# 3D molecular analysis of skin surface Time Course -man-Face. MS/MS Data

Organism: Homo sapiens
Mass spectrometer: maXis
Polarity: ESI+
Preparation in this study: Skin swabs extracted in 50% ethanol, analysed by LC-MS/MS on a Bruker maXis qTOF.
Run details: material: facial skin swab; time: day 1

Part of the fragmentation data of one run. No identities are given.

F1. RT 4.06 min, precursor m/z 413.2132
141.020; 0.275 / 169.124; 0.329 / 252.126; 0.282
267.058; 0.295 / 320.103; 0.315 / 363.762; 0.295
369.730; 0.275 / 410.178; 0.282 / 411.201; 0.289
413.211; 1.000

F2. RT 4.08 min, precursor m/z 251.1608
123.083; 0.255 / 179.078; 0.327 / 189.095; 0.339
232.009; 0.230 / 233.141; 0.212 / 235.139; 0.297
248.897; 0.170 / 248.998; 0.121 / 249.158; 0.224
251.162; 1.000

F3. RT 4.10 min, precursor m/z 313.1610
121.067; 0.358 / 122.041; 0.433 / 134.104; 0.333
149.063; 0.383 / 172.100; 0.333 / 175.940; 0.500
225.089; 0.425 / 293.152; 0.417 / 311.209; 0.550
313.161; 1.000

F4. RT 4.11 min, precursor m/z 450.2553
165.097; 0.612 / 230.938; 0.582 / 272.813; 0.612
279.857; 0.582 / 332.219; 0.582 / 337.908; 0.642
339.928; 0.851 / 431.212; 0.716 / 433.231; 0.672
448.239; 1.000

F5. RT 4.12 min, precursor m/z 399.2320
128.964; 0.277 / 166.055; 0.250 / 171.996; 0.245
199.017; 0.326 / 229.165; 0.196 / 235.011; 0.261
397.188; 0.342 / 397.219; 0.549 / 397.247; 0.283
399.237; 1.000

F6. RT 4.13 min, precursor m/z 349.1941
183.133; 0.409 / 199.116; 0.495 / 208.937; 0.476
258.781; 0.419 / 275.116; 0.381 / 289.098; 0.381
309.072; 0.467 / 327.149; 0.552 / 347.181; 0.381
349.197; 1.000

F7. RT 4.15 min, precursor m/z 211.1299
133.096; 0.389 / 135.108; 0.556 / 153.122; 0.478
163.075; 0.511 / 170.098; 0.389 / 177.054; 0.522
181.073; 0.489 / 193.148; 0.489 / 204.226; 0.422
211.130; 1.000

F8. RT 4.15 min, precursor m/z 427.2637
132.835; 0.560 / 207.054; 0.547 / 237.155; 0.707
251.094; 0.547 / 253.142; 0.640 / 275.119; 0.547
312.205; 0.654 / 384.115; 0.560 / 425.203; 0.760
425.275; 1.000

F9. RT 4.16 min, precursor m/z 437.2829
91.055; 0.712 / 114.101; 0.949 / 233.120; 0.644
245.094; 0.983 / 354.225; 0.746 / 376.937; 0.661
396.009; 0.661 / 409.147; 0.729 / 435.218; 1.000
435.263; 0.898

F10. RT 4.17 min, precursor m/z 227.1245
99.949; 0.279 / 135.122; 0.342 / 167.100; 0.369
184.966; 0.406 / 189.188; 0.514 / 191.179; 0.396
192.993; 0.306 / 203.019; 0.459 / 206.943; 0.396
227.126; 1.000

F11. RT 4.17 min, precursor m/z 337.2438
120.984; 0.363 / 158.856; 0.345 / 271.169; 0.398
279.254; 0.407 / 290.171; 0.407 / 294.169; 0.407
312.926; 0.389 / 335.098; 0.292 / 335.233; 0.336
337.241; 1.000

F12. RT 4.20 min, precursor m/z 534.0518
184.101; 0.428 / 221.117; 1.000 / 254.143; 0.495
324.254; 0.419 / 397.218; 0.514 / 404.122; 0.400
472.280; 0.400 / 523.293; 0.600 / 532.315; 0.476
534.057; 0.457

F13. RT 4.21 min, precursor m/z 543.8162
191.134; 0.680 / 408.229; 0.813 / 431.146; 0.854
489.471; 0.867 / 501.000; 1.000 / 505.062; 0.653
509.996; 0.760 / 513.046; 0.667 / 539.807; 0.947
541.181; 0.907

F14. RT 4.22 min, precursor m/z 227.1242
111.117; 0.197 / 121.102; 0.179 / 128.954; 0.188
135.117; 0.192 / 162.009; 0.179 / 173.125; 0.170
186.950; 0.210 / 206.943; 0.197 / 210.788; 0.201
227.126; 1.000

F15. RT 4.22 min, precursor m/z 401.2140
94.071; 0.262 / 125.096; 0.267 / 131.085; 0.199
175.102; 0.204 / 224.078; 0.189 / 227.136; 0.228
261.104; 0.219 / 358.184; 0.257 / 375.192; 0.219
401.219; 1.000

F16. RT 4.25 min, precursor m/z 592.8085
199.186; 0.552 / 251.807; 0.594 / 270.140; 0.614
298.179; 0.552 / 439.204; 0.625 / 562.585; 0.625
578.067; 0.573 / 588.794; 0.573 / 590.327; 0.666
592.814; 1.000

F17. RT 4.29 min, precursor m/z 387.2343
161.132; 0.281 / 227.128; 0.427 / 229.147; 0.256
243.147; 0.305 / 245.125; 0.262 / 278.208; 0.281
385.049; 0.268 / 385.179; 0.323 / 385.295; 0.372
387.233; 1.000

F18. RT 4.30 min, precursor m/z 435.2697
211.986; 0.280 / 213.112; 0.220 / 235.127; 0.231
279.817; 0.297 / 296.228; 0.324 / 310.930; 0.231
334.203; 0.247 / 416.247; 0.242 / 433.239; 0.258
435.270; 1.000

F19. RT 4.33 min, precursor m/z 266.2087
146.159; 0.384 / 152.079; 0.233 / 196.025; 0.195
203.138; 0.331 / 205.128; 0.090 / 214.051; 0.226
245.078; 0.428 / 250.187; 0.316 / 266.209; 1.000

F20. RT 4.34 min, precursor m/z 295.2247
125.097; 0.385 / 140.083; 0.471 / 173.130; 0.423
190.131; 0.385 / 194.082; 0.433 / 194.892; 0.481
249.114; 0.423 / 275.261; 0.654 / 277.210; 1.000
295.226; 0.442

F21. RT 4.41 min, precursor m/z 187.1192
127.077; 0.308 / 127.113; 0.246 / 139.150; 0.242
140.961; 0.223 / 141.119; 0.232 / 145.143; 0.194
145.928; 0.199 / 153.978; 0.232 / 178.057; 0.261
187.119; 1.000

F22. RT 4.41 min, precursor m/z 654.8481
138.083; 0.297 / 194.115; 0.360 / 199.116; 0.279
238.106; 0.273 / 263.044; 0.302 / 283.176; 0.302
337.923; 0.971 / 339.914; 1.000 / 537.263; 0.273
648.377; 0.297

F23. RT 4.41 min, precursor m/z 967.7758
104.058; 0.151 / 337.200; 0.151 / 337.921; 1.000
338.924; 0.339 / 339.921; 0.304 / 479.152; 0.146
652.836; 0.228 / 679.052; 0.161 / 924.092; 0.143
947.985; 0.185

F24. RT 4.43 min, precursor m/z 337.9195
110.073; 0.305 / 199.124; 0.324 / 239.130; 0.466
307.126; 0.466 / 309.086; 0.333 / 311.193; 0.343
318.229; 0.314 / 335.167; 0.409 / 336.160; 0.438
337.915; 1.000

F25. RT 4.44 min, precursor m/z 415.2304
107.088; 0.149 / 171.099; 0.140 / 189.116; 0.213
211.045; 0.140 / 213.112; 0.143 / 295.166; 0.162
301.136; 0.146 / 339.745; 0.162 / 375.108; 0.140
415.232; 1.000

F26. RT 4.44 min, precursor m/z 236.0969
76.980; 0.714 / 121.060; 0.653 / 142.965; 0.694
167.108; 0.735 / 171.104; 0.898 / 193.096; 0.857
209.046; 0.714 / 217.112; 1.000 / 217.140; 0.674
234.097; 0.898

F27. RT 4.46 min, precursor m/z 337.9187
153.021; 0.868 / 160.993; 0.925 / 181.127; 0.887
212.041; 0.793 / 227.127; 0.849 / 239.126; 0.830
283.163; 0.736 / 298.152; 0.906 / 336.231; 1.000
337.918; 1.000

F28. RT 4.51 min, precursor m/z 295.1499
123.039; 0.282 / 129.050; 0.221 / 226.950; 0.239
230.052; 0.288 / 240.072; 0.282 / 259.210; 0.239
269.889; 0.227 / 276.249; 0.245 / 290.073; 0.301
295.151; 1.000

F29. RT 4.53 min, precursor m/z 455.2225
128.018; 0.108 / 133.103; 0.111 / 206.070; 0.113
213.033; 0.108 / 255.936; 0.116 / 317.165; 0.105
335.175; 0.134 / 408.242; 0.116 / 451.228; 0.108
455.223; 1.000

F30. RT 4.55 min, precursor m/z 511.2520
137.098; 0.440 / 161.967; 0.371 / 210.081; 0.422
311.007; 0.500 / 313.345; 0.509 / 407.173; 0.448
420.889; 0.405 / 493.681; 0.396 / 493.880; 0.561
511.251; 1.000

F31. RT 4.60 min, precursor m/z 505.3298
177.054; 0.178 / 210.118; 0.193 / 223.134; 0.204
266.713; 0.193 / 315.003; 0.230 / 403.206; 0.185
404.983; 0.174 / 444.879; 0.178 / 503.299; 0.244
505.335; 1.000

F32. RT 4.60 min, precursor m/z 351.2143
151.018; 0.381 / 224.108; 0.381 / 227.055; 0.306
235.047; 0.245 / 246.132; 0.306 / 283.152; 0.259
312.254; 0.286 / 334.210; 0.245 / 349.200; 0.490
351.212; 1.000

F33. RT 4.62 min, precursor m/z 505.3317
156.988; 0.102 / 161.023; 0.115 / 235.166; 0.102
256.159; 0.112 / 322.886; 0.102 / 327.160; 0.130
377.080; 0.117 / 481.250; 0.112 / 503.256; 0.110
505.335; 1.000

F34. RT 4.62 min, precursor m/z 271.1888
139.074; 0.271 / 156.948; 0.322 / 191.115; 0.362
199.110; 0.339 / 207.105; 0.266 / 209.121; 0.260
227.133; 0.491 / 254.235; 0.282 / 255.169; 0.299
271.185; 1.000

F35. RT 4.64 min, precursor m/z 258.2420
134.021; 0.279 / 142.026; 0.267 / 156.173; 0.250
192.107; 0.285 / 215.203; 0.238 / 223.140; 0.267
240.081; 0.256 / 243.107; 0.250 / 256.277; 0.279
258.241; 1.000

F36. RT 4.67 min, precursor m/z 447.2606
105.069; 0.511 / 147.043; 0.511 / 185.118; 0.544
228.100; 0.544 / 245.136; 1.000 / 257.138; 0.522
275.126; 0.600 / 311.186; 0.589 / 408.246; 0.611
411.230; 0.522

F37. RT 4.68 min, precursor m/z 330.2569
93.007; 0.331 / 149.041; 0.317 / 170.088; 0.295
176.097; 0.317 / 243.113; 0.324 / 270.091; 0.317
293.217; 0.432 / 303.191; 0.388 / 315.204; 0.374
330.259; 1.000

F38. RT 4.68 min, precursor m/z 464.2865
145.962; 0.615 / 183.101; 0.677 / 205.128; 0.631
221.088; 0.615 / 245.128; 0.662 / 297.235; 0.815
348.841; 0.754 / 384.228; 0.769 / 446.749; 1.000
462.286; 0.738

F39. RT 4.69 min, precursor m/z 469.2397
125.096; 0.409 / 204.080; 0.504 / 246.123; 0.287
259.174; 0.322 / 283.146; 0.322 / 357.059; 0.365
466.244; 0.705 / 467.236; 0.774 / 467.303; 0.435
469.238; 1.000

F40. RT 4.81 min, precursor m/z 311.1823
109.066; 0.083 / 111.121; 0.081 / 195.112; 0.089
251.145; 0.091 / 265.243; 0.083 / 278.211; 0.087
293.204; 0.109 / 309.130; 0.106 / 309.208; 0.091
311.184; 1.000

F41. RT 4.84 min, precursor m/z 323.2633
201.965; 0.141 / 209.095; 0.182 / 214.104; 0.151
262.217; 1.000 / 263.230; 0.135 / 264.224; 0.164
265.250; 0.151 / 276.144; 0.160 / 281.818; 0.160
307.196; 0.157

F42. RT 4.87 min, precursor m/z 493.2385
249.108; 0.369 / 278.078; 0.331 / 283.156; 0.392
400.095; 0.346 / 400.227; 0.508 / 490.118; 0.315
491.075; 0.300 / 491.243; 0.369 / 491.288; 0.516
493.241; 1.000

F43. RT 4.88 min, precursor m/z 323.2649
98.062; 0.445 / 178.118; 0.299 / 209.121; 0.292
253.015; 0.389 / 262.134; 0.333 / 262.213; 1.000
264.229; 0.278 / 291.223; 0.305 / 302.128; 0.403
321.155; 0.340

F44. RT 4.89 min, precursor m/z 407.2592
105.053; 1.000 / 215.121; 0.778 / 245.134; 0.489
279.098; 0.511 / 316.071; 0.444 / 356.074; 0.522
359.232; 0.378 / 366.313; 0.378 / 404.245; 0.745
405.179; 0.489

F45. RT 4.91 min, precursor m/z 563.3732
131.086; 0.322 / 151.077; 0.257 / 265.084; 0.287
376.207; 0.316 / 384.748; 0.292 / 438.054; 0.269
445.274; 0.322 / 500.991; 0.374 / 560.459; 0.275
563.372; 1.000

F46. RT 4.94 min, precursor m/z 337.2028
159.077; 0.536 / 220.051; 0.753 / 221.109; 0.681
286.084; 0.579 / 299.174; 0.565 / 319.178; 0.637
334.301; 0.927 / 335.121; 0.623 / 335.177; 1.000
337.203; 0.739

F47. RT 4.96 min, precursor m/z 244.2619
97.099; 0.051 / 185.010; 0.169 / 203.039; 0.122
209.084; 0.095 / 225.119; 0.115 / 242.264; 0.142
242.288; 0.155 / 244.265; 1.000

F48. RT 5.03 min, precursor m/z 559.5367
125.099; 0.459 / 245.134; 0.585 / 272.258; 1.000
287.091; 0.414 / 294.240; 0.847 / 296.251; 0.604
415.095; 0.441 / 437.180; 0.469 / 441.222; 0.432
536.516; 0.549

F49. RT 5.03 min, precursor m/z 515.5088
197.102; 0.448 / 231.140; 0.419 / 272.259; 1.000
294.230; 0.428 / 395.143; 0.448 / 421.248; 0.457
465.145; 0.390 / 505.241; 0.543 / 512.037; 0.428
512.915; 0.514

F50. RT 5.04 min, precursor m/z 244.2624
108.094; 0.096 / 113.925; 0.100 / 131.978; 0.092
146.841; 0.096 / 160.983; 0.092 / 196.239; 0.086
199.172; 0.102 / 204.015; 0.083 / 218.877; 0.104
244.262; 1.000

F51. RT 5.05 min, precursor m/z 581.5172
263.121; 0.216 / 266.931; 0.187 / 283.099; 0.195
289.806; 0.183 / 294.238; 1.000 / 441.251; 0.212
465.313; 0.187 / 563.325; 0.245 / 577.310; 0.208
578.327; 0.208

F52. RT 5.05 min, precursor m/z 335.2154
107.086; 0.559 / 137.056; 0.462 / 157.140; 0.452
258.077; 0.548 / 274.908; 0.548 / 304.742; 0.677
319.214; 0.419 / 332.306; 0.473 / 333.189; 0.871
335.215; 1.000

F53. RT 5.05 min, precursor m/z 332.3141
138.838; 0.869 / 191.016; 0.782 / 205.094; 0.782
221.150; 0.761 / 257.042; 0.695 / 259.130; 0.804
285.260; 1.000 / 303.884; 0.978 / 312.226; 0.978
316.273; 0.631

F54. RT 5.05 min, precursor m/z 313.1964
107.060; 0.137 / 138.967; 0.164 / 215.194; 0.137
259.922; 0.137 / 275.214; 0.194 / 280.262; 1.000
298.267; 0.251 / 298.288; 0.227 / 311.174; 0.149
313.196; 0.137

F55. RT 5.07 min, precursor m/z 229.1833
129.090; 0.549 / 139.984; 0.450 / 145.026; 0.439
175.150; 0.461 / 186.132; 0.505 / 186.961; 0.615
206.946; 0.461 / 211.159; 0.813 / 227.088; 0.472
229.184; 1.000

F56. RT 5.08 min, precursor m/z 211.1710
104.044; 0.917 / 123.081; 0.938 / 125.982; 0.854
153.050; 0.833 / 156.081; 0.771 / 164.865; 0.458
191.033; 0.917 / 195.133; 1.000 / 209.116; 0.708

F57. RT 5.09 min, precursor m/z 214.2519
102.954; 0.077 / 105.055; 0.117 / 124.086; 0.104
137.833; 0.107 / 143.086; 0.139 / 187.127; 0.107
196.108; 0.109 / 196.175; 0.084 / 199.079; 0.092
214.253; 1.000

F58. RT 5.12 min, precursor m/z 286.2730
106.094; 0.259 / 155.952; 0.317 / 156.871; 0.317
201.056; 0.228 / 225.146; 0.233 / 250.905; 0.286
257.243; 0.217 / 266.103; 0.259 / 268.261; 1.000
270.141; 0.296

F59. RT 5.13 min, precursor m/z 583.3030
149.141; 0.431 / 239.114; 0.466 / 255.150; 0.388
294.240; 1.000 / 399.236; 0.414 / 518.148; 0.379
563.299; 0.388 / 573.348; 0.396 / 580.758; 0.362
583.308; 0.854

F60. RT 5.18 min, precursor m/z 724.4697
172.048; 0.297 / 303.132; 0.324 / 337.200; 0.304
349.164; 0.284 / 424.432; 0.500 / 436.997; 0.291
437.184; 1.000 / 438.189; 0.284 / 694.349; 0.412
720.380; 0.304
